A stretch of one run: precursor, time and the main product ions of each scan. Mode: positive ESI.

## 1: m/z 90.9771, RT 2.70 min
56.9655 ... 100
79.0183 ... 18
88.0236 ... 8
77.0131 ... 2
70.0134 ... 2
86.0186 ... 2
83.9233 ... 1
73.0565 ... 1

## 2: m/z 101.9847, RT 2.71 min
56.9655 ... 100
79.0184 ... 57
88.0235 ... 26
70.0131 ... 15
97.0289 ... 1

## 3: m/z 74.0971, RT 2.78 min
74.0969 ... 100
56.0502 ... 23
57.0342 ... 7
57.0707 ... 3

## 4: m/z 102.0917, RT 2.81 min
56.9655 ... 100
79.0183 ... 52
88.0235 ... 27
70.0131 ... 12
97.0290 ... 1

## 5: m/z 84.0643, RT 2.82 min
56.0502 ... 100
60.9583 ... 6
72.0284 ... 6
67.0549 ... 4

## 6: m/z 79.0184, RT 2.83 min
56.9655 ... 100
79.0219 ... 29
63.9983 ... 14
67.5105 ... 12
61.0114 ... 9
76.5159 ... 8
58.5055 ... 7
71.5119 ... 2

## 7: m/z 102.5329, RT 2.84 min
56.9655 ... 100
79.0184 ... 52
88.0236 ... 21
70.0131 ... 12
58.9616 ... 1

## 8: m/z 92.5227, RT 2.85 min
60.9583 ... 100
69.5069 ... 20
81.0148 ... 17
78.5120 ... 8
71.4315 ... 6
71.4349 ... 5
60.5019 ... 4
65.0391 ... 4
80.5086 ... 4
61.5140 ... 3

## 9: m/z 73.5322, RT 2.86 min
56.0502 ... 100
57.0342 ... 36
71.0297 ... 23
57.0705 ... 14

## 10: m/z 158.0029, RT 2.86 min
125.0025 ... 100
97.0079 ... 66
106.9922 ... 59
78.9975 ... 21
130.0079 ... 6
148.0184 ... 6
120.0237 ... 4
56.9655 ... 3
158.0028 ... 3
112.0759 ... 2
60.9869 ... 2
84.9602 ... 1
112.1120 ... 1

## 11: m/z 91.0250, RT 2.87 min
56.9655 ... 100
79.0183 ... 13
70.0132 ... 4
68.0122 ... 3

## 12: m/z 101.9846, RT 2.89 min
56.9655 ... 100
79.0183 ... 51
88.0235 ... 27
70.0131 ... 14
97.0284 ... 2
61.0078 ... 1

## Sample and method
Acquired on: Q Exactive Plus
Run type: blank
Method: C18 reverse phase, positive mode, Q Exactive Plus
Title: Universtiy of Oklahoma USA soils 2019
Repository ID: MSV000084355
